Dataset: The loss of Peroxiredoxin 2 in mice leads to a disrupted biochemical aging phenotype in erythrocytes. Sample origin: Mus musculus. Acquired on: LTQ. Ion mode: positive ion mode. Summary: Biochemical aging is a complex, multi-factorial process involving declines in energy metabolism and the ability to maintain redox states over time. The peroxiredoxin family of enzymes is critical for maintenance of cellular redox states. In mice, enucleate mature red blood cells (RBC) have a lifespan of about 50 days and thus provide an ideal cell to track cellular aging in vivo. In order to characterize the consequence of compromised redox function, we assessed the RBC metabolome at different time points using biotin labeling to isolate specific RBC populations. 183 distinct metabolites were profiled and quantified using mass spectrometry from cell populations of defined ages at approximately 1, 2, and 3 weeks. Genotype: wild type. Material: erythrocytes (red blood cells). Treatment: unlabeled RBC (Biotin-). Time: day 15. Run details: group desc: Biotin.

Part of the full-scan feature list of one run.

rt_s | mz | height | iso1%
355 | 859.2 | 1.1e4 | -
356 | 477.5 | 1.1e4 | -
356 | 955.6 | 1.8e4 | -
356 | 637.9 | 1.3e4 | -
356 | 363.2 | 1.0e4 | -
357 | 194.9 | 5.0e4 | -
357 | 304.3 | 1.2e4 | -
357 | 832.6 | 1.0e4 | -
357 | 326.5 | 2.5e4 | -
357 | 956.2 | 2.0e4 | -
357 | 282.7 | 1.4e4 | -
357 | 295.2 | 1.2e4 | -
357 | 792.5 | 3.4e4 | -
357 | 155.2 | 1.6e4 | -
357 | 771.0 | 1.2e4 | -
358 | 778.7 | 1.9e4 | -
358 | 770.4 | 1.7e4 | -
358 | 230.1 | 1.7e4 | -
358 | 328.1 | 1.6e4 | -
358 | 388.4 | 1.5e4 | -
358 | 679.8 | 1.4e4 | -
358 | 221.1 | 1.3e4 | -
358 | 592.4 | 1.2e4 | -
358 | 216.2 | 1.1e4 | -
358 | 315.4 | 1.0e4 | -
358 | 779.9 | 6.2e4 | -
358 | 662.9 | 3.3e4 | -
358 | 925.8 | 2.1e4 | -
358 | 794.6 | 2.1e4 | -
358 | 738.6 | 1.6e4 | -
358 | 370.3 | 1.4e4 | -
358 | 466.4 | 1.2e4 | -
358 | 916.3 | 1.2e4 | -
358 | 570.2 | 1.0e4 | -
358 | 293.3 | 1.0e4 | -
359 | 823.5 | 2.8e4 | -
359 | 528.4 | 2.5e4 | -
359 | 777.3 | 2.2e4 | -
359 | 776.5 | 1.2e4 | -
359 | 496.5 | 7.1e4 | -
359 | 772.6 | 5.9e4 | -
359 | 705.5 | 5.9e4 | 64
359 | 855.3 | 2.2e4 | 71
359 | 437.4 | 2.0e4 | -
359 | 857.2 | 1.4e4 | 73
359 | 262.4 | 1.1e4 | -
360 | 819.4 | 8.2e4 | -
360 | 795.6 | 3.1e4 | -
360 | 525.0 | 3.0e4 | -
360 | 831.5 | 2.5e4 | -
360 | 265.1 | 2.4e4 | -
360 | 870.0 | 1.9e4 | -
360 | 686.5 | 1.9e4 | -
360 | 835.1 | 5.9e4 | -
360 | 820.7 | 4.8e4 | -
360 | 984.2 | 4.4e4 | -
360 | 864.4 | 3.4e4 | -
360 | 771.6 | 2.8e4 | -
360 | 403.4 | 2.5e4 | -
360 | 840.8 | 6.6e4 | -
360 | 798.6 | 6.1e4 | -
360 | 469.0 | 4.8e4 | -
360 | 546.2 | 3.5e4 | -
360 | 381.5 | 3.2e4 | -
360 | 774.6 | 2.7e4 | -
360 | 850.3 | 2.3e4 | -
360 | 897.5 | 2.2e4 | -
360 | 961.0 | 2.1e4 | -
360 | 601.4 | 1.8e4 | -
360 | 606.0 | 1.5e4 | -
361 | 625.4 | 5.8e4 | -
361 | 854.5 | 4.7e4 | -
361 | 523.7 | 4.5e4 | -
361 | 732.7 | 3.9e4 | -
361 | 899.0 | 3.6e4 | -
361 | 578.8 | 2.4e4 | -
361 | 649.5 | 2.2e4 | -
361 | 904.2 | 1.8e4 | -
361 | 863.3 | 1.7e4 | -
361 | 561.5 | 1.6e4 | -
361 | 889.0 | 1.4e4 | -
361 | 791.8 | 8.0e4 | -
361 | 817.3 | 7.3e4 | -
361 | 524.0 | 7.2e4 | -
361 | 619.4 | 5.8e4 | -
361 | 754.5 | 4.1e4 | -
361 | 873.4 | 4.1e4 | -
361 | 860.5 | 2.9e4 | -
361 | 613.5 | 2.5e4 | -
361 | 753.5 | 2.2e4 | -
361 | 668.4 | 2.2e4 | -
361 | 519.5 | 1.3e4 | -
362 | 838.8 | 5.7e4 | -
362 | 459.2 | 4.7e4 | -
362 | 823.0 | 4.5e4 | -
362 | 445.4 | 4.2e4 | -
362 | 896.8 | 3.1e4 | -
362 | 869.0 | 2.8e4 | -
362 | 612.0 | 2.7e4 | -
362 | 439.1 | 2.5e4 | -
